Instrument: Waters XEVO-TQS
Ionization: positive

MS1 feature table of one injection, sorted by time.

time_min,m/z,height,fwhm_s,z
1.10,130.800,1.0e7,65,-
1.10,130.543,7.2e6,57,-
1.10,101.661,4.9e6,53,-
1.10,176.971,4.4e6,18,-
1.14,152.189,2.5e7,12,-
1.14,152.253,2.4e7,12,-
1.14,151.932,2.4e7,10,-
1.14,152.060,2.4e7,20,-
1.14,151.868,2.4e7,14,-
1.14,151.740,2.3e7,10,-
1.14,152.124,2.3e7,14,-
1.14,151.996,2.3e7,20,-
1.14,151.804,2.2e7,12,-
1.14,152.317,2.0e7,12,-
1.14,151.676,1.9e7,12,-
1.14,151.548,1.7e7,10,-
1.14,151.612,1.6e7,14,-
1.14,152.381,1.5e7,12,-
1.14,130.864,1.2e7,82,-
1.14,152.445,1.0e7,20,-
1.14,102.046,7.7e6,35,-
1.14,130.608,7.0e6,61,-
1.14,152.509,5.8e6,22,-
1.14,83.986,4.7e6,27,-
1.14,160.898,4.6e6,55,-
1.14,176.907,4.0e6,33,-
1.17,312.593,1.3e8,8,-
1.17,313.425,1.3e8,8,-
1.17,313.489,1.2e8,8,-
1.17,312.529,1.1e8,8,-
1.17,313.553,9.4e7,8,-
1.17,313.617,7.2e7,8,-
1.17,313.681,5.4e7,6,-
1.17,312.465,4.7e7,12,-
1.17,314.130,4.4e7,6,-
1.17,313.745,4.3e7,6,-
1.17,313.874,4.3e7,6,-
1.17,314.002,4.3e7,8,-
1.17,313.809,4.0e7,6,-
1.17,313.938,3.9e7,6,-
1.17,314.066,3.8e7,6,-
1.17,314.194,3.8e7,6,-
1.17,314.322,3.5e7,6,-
1.17,314.450,2.6e7,6,-
1.17,207.836,1.8e7,6,-
1.17,208.156,1.7e7,6,-
1.17,334.939,1.4e7,6,-
1.17,270.909,1.3e7,12,-
1.17,271.101,1.2e7,10,-
1.17,294.921,1.1e7,8,-
1.17,271.165,1.1e7,16,-
1.17,294.857,9.6e6,16,-
1.17,295.049,9.4e6,6,-
1.17,270.973,9.4e6,18,-
1.17,131.312,8.7e6,80,-
1.17,295.177,8.4e6,37,-
1.17,294.792,8.3e6,14,-
1.17,295.241,8.0e6,35,-
1.17,270.845,8.0e6,10,-
1.17,295.113,7.7e6,16,-
1.17,271.229,7.6e6,14,-
1.17,294.985,7.5e6,16,-
1.17,295.305,7.2e6,22,-
1.17,294.729,6.6e6,10,-
1.17,295.369,6.1e6,12,-
1.17,224.101,5.2e6,55,-
1.17,86.740,5.0e6,29,-
1.17,86.612,4.5e6,16,-
1.17,292.808,4.4e6,16,-
1.17,73.803,3.2e6,14,-
1.21,111.267,6.5e6,55,-
1.21,102.238,5.7e6,45,-
1.21,161.154,5.7e6,49,-
1.21,399.223,5.6e6,35,-
1.21,398.903,5.4e6,14,-
1.21,101.917,5.4e6,49,-
1.21,110.883,5.4e6,71,-
1.21,102.302,5.3e6,39,-
1.21,399.287,5.0e6,8,-
1.21,239.277,4.7e6,8,-
1.21,110.755,4.7e6,41,-
1.21,399.095,4.6e6,8,-
1.21,223.781,3.6e6,29,-
1.24,130.992,1.3e7,71,-
1.24,131.248,9.5e6,61,-
1.24,111.075,7.8e6,51,-
1.24,111.139,7.0e6,65,-
1.24,101.982,6.5e6,49,-
1.24,239.021,5.9e6,12,-
1.24,110.947,5.4e6,59,-
1.24,84.050,5.0e6,49,-
1.24,86.996,4.6e6,47,-
1.24,87.188,4.5e6,41,-
1.24,292.936,4.1e6,37,-
1.24,398.967,3.5e6,14,-
1.27,398.775,4.8e6,18,-
1.27,194.069,4.8e6,16,-
1.27,177.035,3.7e6,12,-
1.27,74.123,3.4e6,35,-
1.31,187.921,3.0e7,10,-
1.31,188.113,3.0e7,12,-
1.31,187.857,2.7e7,14,-
1.31,188.177,2.6e7,14,-
1.31,187.793,2.2e7,14,-
1.31,188.241,2.2e7,12,-
1.31,187.729,2.1e7,12,-
1.31,187.665,2.0e7,14,-
1.31,188.433,1.4e7,12,-
1.31,204.762,6.8e6,10,-
1.31,111.203,6.7e6,55,-
1.31,101.789,6.6e6,57,-
1.31,111.331,4.8e6,8,-
1.31,195.285,3.7e6,14,-
1.34,187.985,2.7e7,14,-
1.34,188.049,2.5e7,14,-
1.34,188.305,2.4e7,12,-
1.34,188.369,2.0e7,10,-
1.34,187.601,1.6e7,14,-
1.34,187.537,1.4e7,10,-
1.34,205.211,1.1e7,14,-
1.34,188.497,1.1e7,12,-
1.34,205.083,1.0e7,16,-
1.34,205.019,9.6e6,14,-
1.34,204.955,9.1e6,12,-
1.34,205.147,8.9e6,14,-
1.34,205.275,8.3e6,14,-
1.34,204.891,8.2e6,14,-
1.34,204.827,8.1e6,14,-
1.34,187.473,7.8e6,14,-
1.34,223.845,7.3e6,35,-
1.34,224.037,6.9e6,47,-
1.34,224.357,6.6e6,29,-
1.34,205.339,6.3e6,16,-
1.34,224.165,6.1e6,53,-
1.34,224.229,6.0e6,37,-
1.34,223.973,5.7e6,33,-
1.34,227.559,5.6e6,14,-
1.34,224.421,4.5e6,12,-
1.34,99.676,4.2e6,47,-
1.34,171.080,4.0e6,27,-
1.38,178.444,5.4e6,39,-
1.38,126.125,4.0e6,24,-
1.38,131.504,3.7e6,12,-
1.38,149.051,3.6e6,20,-
1.41,250.162,6.5e7,12,-
1.41,250.034,6.2e7,8,-
1.41,249.906,6.0e7,8,-
1.41,249.970,5.9e7,8,-
1.41,249.778,5.7e7,6,-
1.41,250.098,5.7e7,12,-
1.41,250.227,5.7e7,8,-
1.41,250.291,5.6e7,8,-
1.41,250.355,5.6e7,6,-
1.41,249.842,5.6e7,8,-
1.41,249.714,4.9e7,6,-
1.41,249.586,4.1e7,6,-
1.41,249.650,4.1e7,6,-
1.41,250.419,4.0e7,12,-
1.41,250.483,2.9e7,6,-
1.41,250.547,2.1e7,6,-
1.41,249.522,2.0e7,6,-
1.41,250.611,1.4e7,6,-
1.41,131.056,1.1e7,69,-
1.41,130.928,1.0e7,71,-
1.41,226.918,1.0e7,37,-
1.41,130.736,9.7e6,67,-
1.41,250.931,8.9e6,8,-
1.41,226.726,7.5e6,16,-
1.41,226.662,5.5e6,14,-
1.41,223.717,4.6e6,22,-
1.41,73.867,4.2e6,37,-
1.44,227.175,1.2e7,12,-
1.44,227.110,1.1e7,18,-
1.44,245.808,6.6e6,10,-
1.44,246.128,6.4e6,10,-
1.44,103.711,4.3e6,80,-
1.44,143.159,4.2e6,16,-
1.44,124.075,3.6e6,27,-
1.44,73.931,3.0e6,14,-
1.48,110.819,5.4e6,43,-
1.48,382.064,4.0e6,16,-
1.48,381.680,4.0e6,16,-
1.48,217.954,3.2e6,10,-
1.48,148.859,2.9e6,8,-
1.51,282.947,1.1e7,14,-
1.51,283.395,9.8e6,16,-
1.51,282.883,9.7e6,6,-
1.51,283.139,9.3e6,6,-
1.51,239.213,8.0e6,10,-
1.51,239.149,7.9e6,12,-
1.51,238.765,7.7e6,12,-
1.51,238.829,7.5e6,12,-
1.51,239.021,6.7e6,8,-
1.51,223.909,6.0e6,51,-
1.51,111.011,5.7e6,61,-
1.51,238.701,5.4e6,16,-
1.51,110.627,4.2e6,22,-
1.51,114.277,4.0e6,14,-
1.51,189.778,3.5e6,12,-
1.55,239.085,6.6e6,18,-
